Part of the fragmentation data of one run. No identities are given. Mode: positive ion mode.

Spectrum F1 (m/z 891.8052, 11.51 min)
<pre>
59.063 46
195.031 18
369.349 29
578.513 23
590.476 19
591.527 65
591.577 35
592.520 35
592.558 73
603.526 14
604.535 14
605.526 24
606.571 14
618.565 21
806.561 38
809.623 33
841.550 22
891.801 999
</pre>

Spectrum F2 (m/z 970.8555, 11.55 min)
<pre>
601.515 71
603.530 59
649.581 24
649.604 26
671.626 999
673.646 396
953.888 196
</pre>

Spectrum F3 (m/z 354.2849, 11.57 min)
<pre>
59.051 54
59.060 23
87.046 48
100.116 55
101.099 31
103.076 470
119.074 52
163.130 27
175.132 341
217.018 49
232.981 37
233.992 19
273.263 23
294.015 36
319.219 19
319.268 75
337.268 45
354.282 999
</pre>

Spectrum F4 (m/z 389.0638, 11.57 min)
<pre>
116.968 297
134.978 51
195.036 999
371.053 205
389.062 60
</pre>

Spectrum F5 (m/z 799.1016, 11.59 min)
<pre>
217.018 561
393.032 37
411.046 999
587.065 40
605.073 348
799.100 179
</pre>

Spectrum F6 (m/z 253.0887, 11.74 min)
<pre>
59.063 412
88.937 32
114.952 30
116.968 791
134.978 65
152.990 24
195.036 999
253.090 116
</pre>

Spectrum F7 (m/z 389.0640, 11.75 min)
<pre>
116.968 288
134.978 42
195.036 999
371.053 219
389.064 68
</pre>

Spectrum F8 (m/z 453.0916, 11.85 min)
<pre>
217.018 290
259.064 999
453.093 276
</pre>

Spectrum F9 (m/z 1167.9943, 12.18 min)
<pre>
429.371 999
430.381 23
445.366 382
503.419 49
1167.992 874
</pre>

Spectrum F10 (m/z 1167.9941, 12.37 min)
<pre>
429.371 999
430.379 21
445.366 283
503.421 34
1167.988 797
</pre>

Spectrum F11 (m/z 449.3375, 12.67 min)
<pre>
59.063 602
116.968 43
195.036 195
196.038 45
197.041 41
232.981 49
238.999 55
254.972 39
254.992 36
255.094 60
361.033 40
368.345 40
387.082 43
388.942 35
388.987 84
389.060 46
414.291 47
449.343 999
</pre>

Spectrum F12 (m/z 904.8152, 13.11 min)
<pre>
575.507 9
602.517 9
603.531 195
604.537 155
605.546 397
607.546 14
627.538 29
631.558 15
633.593 13
887.668 11
887.793 19
904.816 999
</pre>

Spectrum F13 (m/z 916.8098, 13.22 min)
<pre>
59.063 43
309.281 13
722.483 53
722.521 12
722.543 12
752.767 8
821.468 57
821.502 17
833.524 5
834.604 19
856.481 14
856.791 5
881.568 16
916.813 999
</pre>

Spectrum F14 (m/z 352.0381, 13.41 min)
<pre>
59.064 50
146.874 198
148.889 246
195.036 70
232.983 999
237.085 37
250.995 155
292.021 101
293.004 711
311.013 117
335.276 83
352.043 205
</pre>

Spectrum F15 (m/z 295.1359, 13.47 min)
<pre>
116.969 566
134.979 67
152.989 23
195.036 993
196.040 36
237.084 999
295.137 39
</pre>

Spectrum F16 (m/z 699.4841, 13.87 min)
<pre>
120.964 5
195.039 6
217.021 5
253.254 5
259.070 7
447.247 6
579.534 199
601.517 245
699.491 999
</pre>

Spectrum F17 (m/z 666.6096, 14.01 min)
<pre>
161.133 25
369.351 999
666.615 361
</pre>

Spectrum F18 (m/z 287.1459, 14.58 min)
<pre>
59.062 274
104.991 261
106.967 271
113.060 232
116.968 999
146.912 370
150.952 268
166.986 272
193.003 303
194.997 203
226.956 197
226.979 197
227.039 855
252.208 508
252.968 197
269.011 215
270.213 430
270.276 980
</pre>

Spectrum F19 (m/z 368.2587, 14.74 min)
<pre>
102.091 47
149.022 44
161.849 33
195.036 64
247.949 28
263.970 34
264.020 61
279.947 28
307.933 71
307.978 245
308.021 36
333.209 42
333.281 96
351.205 33
351.226 29
351.279 33
351.302 72
368.259 999
</pre>

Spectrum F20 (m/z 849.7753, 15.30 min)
<pre>
59.063 30
549.479 38
549.505 23
550.485 127
551.511 30
552.500 56
564.512 19
575.500 68
576.505 159
577.517 40
578.522 78
590.521 22
603.522 19
604.531 22
745.814 22
787.865 34
832.720 27
849.766 999
</pre>

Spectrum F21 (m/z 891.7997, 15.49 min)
<pre>
59.063 62
195.037 28
253.102 25
592.530 20
592.573 28
618.557 23
697.401 26
743.473 55
747.485 27
806.536 44
806.586 51
809.677 34
829.954 27
831.590 42
831.758 23
831.931 19
833.642 19
891.805 999
</pre>

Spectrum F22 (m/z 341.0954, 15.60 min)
<pre>
59.063 20
146.060 11
152.062 17
160.988 8
165.067 12
171.056 30
217.018 22
220.933 10
221.013 10
228.089 12
229.041 21
259.065 375
280.935 11
280.956 8
281.060 16
282.010 15
314.085 12
341.100 999
</pre>

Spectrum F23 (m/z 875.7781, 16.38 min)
<pre>
59.062 5
195.026 7
575.500 70
576.509 138
577.519 60
578.518 105
601.514 75
602.518 141
604.523 13
604.547 7
681.580 12
858.752 21
875.780 999
</pre>

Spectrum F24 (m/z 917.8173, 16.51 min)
<pre>
59.063 53
723.626 10
822.460 14
832.591 10
852.506 6
882.599 16
917.819 999
</pre>

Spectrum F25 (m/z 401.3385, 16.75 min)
<pre>
59.062 85
136.931 44
214.954 51
217.015 53
238.997 98
256.966 43
258.964 45
259.063 166
280.935 115
281.047 52
296.959 198
340.971 173
341.009 42
341.091 118
343.081 69
343.123 44
383.326 86
401.340 999
</pre>

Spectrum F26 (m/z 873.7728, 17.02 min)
<pre>
195.032 11
573.489 27
574.487 24
575.507 66
576.507 117
578.523 19
599.500 38
600.506 91
602.522 19
813.407 7
813.451 8
856.714 12
856.743 54
873.764 999
</pre>

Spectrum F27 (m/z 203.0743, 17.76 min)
<pre>
82.999 999
83.999 35
101.009 959
101.950 141
111.004 105
119.020 79
125.025 42
142.034 30
142.977 37
143.020 219
143.036 127
143.055 721
161.030 33
161.065 131
162.006 41
167.081 30
185.093 37
203.078 93
</pre>

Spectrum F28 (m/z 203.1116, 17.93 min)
<pre>
82.999 943
95.061 57
96.069 68
101.009 999
111.005 126
119.020 91
123.054 43
125.023 53
125.071 242
143.019 242
143.055 797
155.080 121
161.064 141
161.094 67
167.082 266
168.111 43
185.093 151
186.048 53
</pre>

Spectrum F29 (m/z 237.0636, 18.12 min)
<pre>
88.937 58
98.976 214
114.952 50
116.968 999
134.978 86
152.990 29
158.997 103
159.033 72
195.035 908
219.053 29
</pre>

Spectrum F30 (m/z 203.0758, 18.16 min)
<pre>
82.998 999
84.001 47
101.009 952
101.971 62
102.970 67
111.005 93
119.021 65
125.075 174
142.040 48
143.018 297
143.055 729
144.030 64
155.079 90
161.062 184
167.080 48
173.107 88
185.090 46
203.077 118
</pre>

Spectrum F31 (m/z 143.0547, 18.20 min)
<pre>
55.056 86
56.054 217
71.053 73
82.998 999
83.008 218
83.996 80
84.079 153
84.995 188
96.072 199
97.077 86
98.979 101
101.007 460
124.920 65
125.066 236
125.077 398
125.093 65
125.112 65
128.063 214
</pre>

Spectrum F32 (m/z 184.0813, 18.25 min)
<pre>
82.999 999
98.985 32
101.008 612
101.953 26
110.998 22
111.002 76
119.018 46
124.025 542
125.107 33
138.092 23
142.034 58
143.020 110
143.053 405
161.064 100
165.980 33
166.136 25
184.078 61
</pre>

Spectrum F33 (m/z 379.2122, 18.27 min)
<pre>
98.976 39
149.028 31
154.932 88
172.941 90
196.942 140
214.953 999
216.950 39
232.969 93
256.964 247
257.000 163
257.970 56
258.963 412
260.958 40
274.976 31
275.012 84
276.978 32
318.956 31
319.007 89
</pre>

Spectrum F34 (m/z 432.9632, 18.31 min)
<pre>
195.039 223
214.955 205
216.945 124
256.963 999
274.976 146
310.928 127
312.959 170
312.993 155
314.983 170
330.883 160
330.927 102
372.877 231
372.979 262
374.935 348
406.900 137
414.953 928
416.254 114
432.964 391
</pre>

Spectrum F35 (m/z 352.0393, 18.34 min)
<pre>
146.872 183
148.889 210
232.982 999
250.994 236
292.024 79
293.001 654
293.026 34
310.981 46
311.013 110
311.033 93
352.043 244
</pre>

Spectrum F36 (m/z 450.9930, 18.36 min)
<pre>
214.952 177
232.884 49
232.980 224
256.964 28
270.860 85
304.864 121
304.882 34
306.872 91
306.891 34
329.011 35
330.867 71
330.956 94
348.887 85
390.906 77
390.972 999
408.973 79
408.997 52
432.934 94
</pre>

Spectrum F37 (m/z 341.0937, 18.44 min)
<pre>
98.975 78
152.060 50
158.995 89
165.074 38
196.936 42
214.952 203
219.017 52
220.935 69
220.947 48
221.008 32
228.093 41
229.046 45
254.944 35
258.969 171
280.923 73
296.955 108
322.996 54
341.095 999
</pre>

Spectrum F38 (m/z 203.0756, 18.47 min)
<pre>
82.999 894
101.009 999
101.985 47
102.972 49
111.004 131
119.018 70
125.073 60
143.020 383
143.055 646
155.088 88
161.036 80
161.064 180
161.093 48
162.006 57
167.081 80
185.088 72
185.131 57
203.078 90
</pre>

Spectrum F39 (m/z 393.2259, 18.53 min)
<pre>
98.975 63
149.023 721
214.955 115
216.949 684
232.979 228
234.882 181
256.965 183
271.941 130
272.905 78
272.950 469
293.008 81
332.880 158
332.931 187
332.967 115
333.049 72
374.936 999
374.982 137
376.259 214
</pre>

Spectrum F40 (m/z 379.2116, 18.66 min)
<pre>
98.975 33
149.023 27
154.933 102
172.943 77
196.943 117
198.958 24
214.954 999
232.964 80
256.964 230
256.999 120
257.966 49
258.963 376
260.957 24
274.972 22
275.011 68
276.960 29
318.970 25
319.004 71
</pre>

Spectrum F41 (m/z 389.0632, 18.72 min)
<pre>
116.968 297
134.978 40
195.036 999
371.053 205
389.063 67
</pre>

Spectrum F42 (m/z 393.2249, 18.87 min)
<pre>
149.023 999
195.034 78
214.957 212
216.949 328
232.986 357
256.971 143
270.959 92
271.940 129
272.903 110
272.944 588
279.155 74
293.008 200
332.876 81
332.935 81
332.990 102
374.937 658
376.272 194
393.219 761
</pre>

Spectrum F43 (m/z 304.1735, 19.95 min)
<pre>
69.035 70
98.976 42
111.118 22
113.060 999
199.167 20
262.980 89
287.147 164
304.173 194
</pre>

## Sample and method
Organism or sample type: Homo sapiens
Sample: material: fasted plasma; method: positive mode QTOF; clinical group: bipolar disorder (type I)
Project: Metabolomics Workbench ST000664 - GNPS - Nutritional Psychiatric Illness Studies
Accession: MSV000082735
